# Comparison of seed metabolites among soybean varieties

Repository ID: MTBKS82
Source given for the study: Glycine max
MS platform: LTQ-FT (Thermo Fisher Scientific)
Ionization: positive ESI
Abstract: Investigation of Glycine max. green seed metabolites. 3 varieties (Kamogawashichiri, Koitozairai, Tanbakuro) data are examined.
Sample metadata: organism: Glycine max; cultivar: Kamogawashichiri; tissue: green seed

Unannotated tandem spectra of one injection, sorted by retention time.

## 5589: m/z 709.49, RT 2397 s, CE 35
MZ: 317.30, 318.25, 521.61, 595.56, 596.50, 597.54, 598.55, 613.58
height: 5, 2, 3, 100, 88, 92, 20, 2

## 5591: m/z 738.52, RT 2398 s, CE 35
MZ: 597.50, 598.60
height: 100, 33

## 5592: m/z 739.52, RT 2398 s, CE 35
MZ: 597.52, 598.50, 599.49
height: 100, 40, 6

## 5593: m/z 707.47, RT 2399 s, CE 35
MZ: 317.40, 577.68, 595.48, 596.56
height: 3, 2, 100, 23

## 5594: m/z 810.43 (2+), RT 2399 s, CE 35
MZ: 308.30, 456.24, 538.47, 665.83, 666.59, 671.94, 680.13, 681.12, 722.67, 723.48, 727.73, 736.58, 737.43, 738.21, 787.95, 788.65, 793.29, 994.56, 995.54, 1065.52, 1066.60, 1067.62, 1164.65, 1165.59, 1166.61, 1221.56, 1222.57
height: 3, 2, 3, 11, 12, 2, 58, 13, 13, 3, 5, 100, 17, 3, 10, 10, 11, 4, 2, 7, 6, 3, 23, 13, 4, 11, 5

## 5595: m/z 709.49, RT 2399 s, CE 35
MZ: 317.43, 521.42, 539.77, 595.54, 596.49, 597.51, 598.52
height: 5, 3, 2, 100, 77, 76, 19

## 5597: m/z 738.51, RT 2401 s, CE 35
MZ: 597.45, 598.47
height: 100, 34

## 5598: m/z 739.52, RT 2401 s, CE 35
MZ: 597.50, 598.51, 599.51
height: 100, 41, 9

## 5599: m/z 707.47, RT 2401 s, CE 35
MZ: 317.37, 595.45, 596.48
height: 5, 100, 17

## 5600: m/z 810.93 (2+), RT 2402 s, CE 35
MZ: 308.38, 538.47, 666.11, 667.17, 680.12, 680.98, 681.74, 722.68, 723.68, 727.60, 728.37, 736.61, 737.66, 787.95, 788.62, 793.10, 794.15, 994.49, 995.41, 1065.59, 1066.51, 1164.58, 1165.62, 1166.72, 1221.65, 1222.69, 1223.77
height: 3, 3, 21, 5, 59, 10, 3, 19, 4, 6, 4, 100, 17, 6, 13, 7, 4, 3, 2, 9, 6, 17, 11, 4, 9, 6, 3

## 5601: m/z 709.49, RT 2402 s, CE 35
MZ: 317.21, 539.39, 595.53, 596.53, 597.52, 598.63, 613.72, 689.33
height: 7, 2, 100, 76, 89, 17, 3, 2

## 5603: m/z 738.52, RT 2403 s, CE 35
MZ: 597.50, 598.50
height: 100, 31

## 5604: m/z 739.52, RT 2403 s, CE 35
MZ: 597.52, 598.46, 599.49
height: 100, 42, 8

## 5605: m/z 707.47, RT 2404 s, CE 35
MZ: 317.27, 521.52, 595.52, 596.61
height: 4, 2, 100, 21

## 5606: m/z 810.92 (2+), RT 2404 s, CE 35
MZ: 308.28, 456.34, 538.39, 666.10, 667.13, 671.50, 680.11, 681.14, 682.21, 722.55, 723.32, 727.81, 728.59, 735.56, 736.64, 737.59, 787.89, 788.64, 793.14, 793.99, 994.52, 995.59, 1065.55, 1066.61, 1164.62, 1165.55, 1166.64, 1221.64, 1222.61
height: 2, 2, 2, 18, 6, 2, 68, 14, 2, 16, 7, 4, 4, 3, 100, 20, 8, 10, 7, 7, 6, 2, 9, 5, 20, 14, 3, 7, 5

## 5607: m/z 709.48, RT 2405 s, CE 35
MZ: 317.38, 318.52, 522.66, 539.49, 577.57, 578.60, 595.56, 596.56, 597.53, 598.55, 613.70, 689.23, 690.30
height: 5, 3, 2, 2, 2, 2, 100, 76, 92, 21, 3, 2, 3

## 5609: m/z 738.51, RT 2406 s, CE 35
MZ: 597.51, 598.49
height: 100, 32

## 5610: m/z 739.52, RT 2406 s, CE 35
MZ: 597.43, 598.46, 599.50
height: 100, 41, 7

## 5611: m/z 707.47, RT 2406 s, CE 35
MZ: 317.38, 577.36, 595.52, 596.50
height: 3, 2, 100, 21

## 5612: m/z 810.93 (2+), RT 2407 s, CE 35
MZ: 308.40, 657.05, 666.10, 666.98, 671.19, 679.79, 680.49, 681.63, 722.38, 723.18, 727.88, 736.60, 737.57, 788.25, 789.06, 792.79, 793.80, 994.58, 995.34, 1065.58, 1066.66, 1067.49, 1164.61, 1165.69, 1166.80, 1221.63, 1222.57, 1223.65
height: 3, 4, 18, 2, 3, 39, 44, 5, 11, 12, 6, 100, 24, 16, 6, 3, 5, 4, 2, 9, 5, 2, 23, 12, 3, 10, 4, 3

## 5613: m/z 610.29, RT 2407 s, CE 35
MZ: 174.15, 195.08, 236.25, 337.31, 365.26, 366.34, 368.22, 381.18, 395.37, 397.22, 398.30, 399.36, 434.19, 436.24, 437.22, 448.30, 449.31, 450.36, 577.28, 578.39, 591.28, 592.19, 593.39
height: 2, 13, 7, 2, 11, 4, 13, 2, 5, 100, 22, 3, 3, 12, 3, 89, 18, 3, 20, 8, 3, 3, 2

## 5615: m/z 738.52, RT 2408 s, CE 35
MZ: 597.46, 598.58
height: 100, 31

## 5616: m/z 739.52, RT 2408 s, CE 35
MZ: 597.54, 598.53, 599.48
height: 100, 39, 7

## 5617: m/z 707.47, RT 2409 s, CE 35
MZ: 317.43, 521.44, 595.50, 596.57, 689.42
height: 3, 2, 100, 18, 3

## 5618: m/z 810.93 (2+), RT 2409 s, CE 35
MZ: 308.34, 666.12, 667.35, 671.17, 672.18, 680.08, 681.09, 722.64, 723.77, 727.73, 736.37, 737.13, 780.38, 788.09, 789.02, 792.69, 793.58, 994.56, 1065.62, 1066.72, 1164.62, 1165.56, 1166.61, 1221.73, 1222.67, 1223.57
height: 5, 27, 3, 3, 2, 78, 17, 21, 3, 13, 78, 100, 3, 19, 6, 3, 9, 6, 9, 5, 30, 15, 3, 7, 8, 2

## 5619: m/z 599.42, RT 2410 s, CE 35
MZ: 183.25, 203.28, 207.27, 209.24, 220.46, 221.26, 222.32, 247.12, 261.28, 263.33, 273.27, 287.36, 299.34, 311.27, 325.37, 327.31, 347.39, 357.34, 364.60, 373.24, 377.43, 379.51, 391.41, 419.36, 425.36, 427.37, 428.37, 441.49, 453.52, 506.82, 507.46, 508.51, 519.51, 564.33, 581.44, 582.41
height: 6, 17, 6, 6, 6, 100, 13, 16, 7, 7, 5, 8, 13, 6, 4, 6, 4, 5, 5, 8, 6, 4, 34, 14, 5, 23, 7, 5, 5, 5, 30, 13, 7, 5, 28, 7

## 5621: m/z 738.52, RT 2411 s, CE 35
MZ: 597.47, 598.52
height: 100, 31

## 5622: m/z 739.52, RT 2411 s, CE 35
MZ: 597.46, 598.51, 599.45
height: 100, 35, 8

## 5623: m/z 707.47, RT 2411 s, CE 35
MZ: 317.42, 577.71, 595.52, 596.58
height: 4, 3, 100, 20

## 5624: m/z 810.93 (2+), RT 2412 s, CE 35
MZ: 308.28, 439.35, 538.40, 657.63, 666.15, 667.03, 671.13, 671.85, 680.11, 681.11, 722.42, 723.14, 727.67, 728.61, 736.37, 737.15, 738.58, 780.22, 787.91, 788.63, 789.50, 793.19, 793.94, 994.57, 995.52, 1065.54, 1066.60, 1164.62, 1165.63, 1166.67, 1221.58, 1222.66, 1223.63
height: 4, 3, 2, 3, 32, 8, 3, 2, 88, 26, 13, 16, 10, 3, 95, 100, 2, 4, 13, 18, 3, 9, 7, 6, 5, 12, 5, 37, 17, 6, 14, 8, 4

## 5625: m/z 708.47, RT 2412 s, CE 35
MZ: 317.37, 521.52, 595.52, 596.52, 597.61
height: 4, 3, 100, 29, 25

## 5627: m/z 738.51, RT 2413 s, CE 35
MZ: 597.50, 598.59
height: 100, 32

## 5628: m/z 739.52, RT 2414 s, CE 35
MZ: 597.47, 598.49, 599.49
height: 100, 39, 8

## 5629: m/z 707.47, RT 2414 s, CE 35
MZ: 317.31, 595.48, 596.53
height: 5, 100, 22

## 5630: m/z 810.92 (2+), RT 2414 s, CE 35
MZ: 308.33, 439.28, 456.37, 666.25, 667.12, 671.33, 680.05, 681.04, 722.68, 723.52, 727.73, 728.64, 736.59, 737.51, 788.17, 788.94, 793.12, 793.91, 994.37, 995.46, 1065.61, 1066.45, 1136.93, 1164.60, 1165.56, 1166.53, 1221.60, 1222.63, 1223.66
height: 3, 2, 3, 16, 5, 3, 62, 17, 14, 6, 4, 4, 100, 21, 13, 5, 11, 4, 4, 3, 8, 7, 3, 22, 11, 8, 9, 6, 2

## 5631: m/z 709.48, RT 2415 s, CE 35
MZ: 317.37, 595.55, 596.54, 597.52, 598.49, 689.32, 691.43
height: 4, 100, 87, 93, 17, 3, 2

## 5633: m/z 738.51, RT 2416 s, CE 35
MZ: 597.48, 598.49
height: 100, 32

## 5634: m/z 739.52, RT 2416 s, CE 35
MZ: 597.51, 598.50, 599.58
height: 100, 41, 5

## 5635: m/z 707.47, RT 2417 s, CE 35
MZ: 317.31, 577.57, 595.49, 596.53
height: 4, 3, 100, 22

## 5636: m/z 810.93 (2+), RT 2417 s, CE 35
MZ: 308.33, 456.40, 666.15, 667.15, 671.26, 680.13, 681.06, 722.62, 723.97, 727.86, 736.65, 737.48, 788.24, 789.21, 793.11, 793.90, 794.58, 994.57, 995.68, 1065.57, 1066.61, 1164.54, 1165.57, 1166.59, 1221.66, 1222.75, 1223.55
height: 2, 3, 19, 4, 3, 59, 9, 13, 3, 5, 100, 21, 16, 6, 6, 5, 2, 5, 3, 7, 6, 20, 10, 2, 8, 4, 3
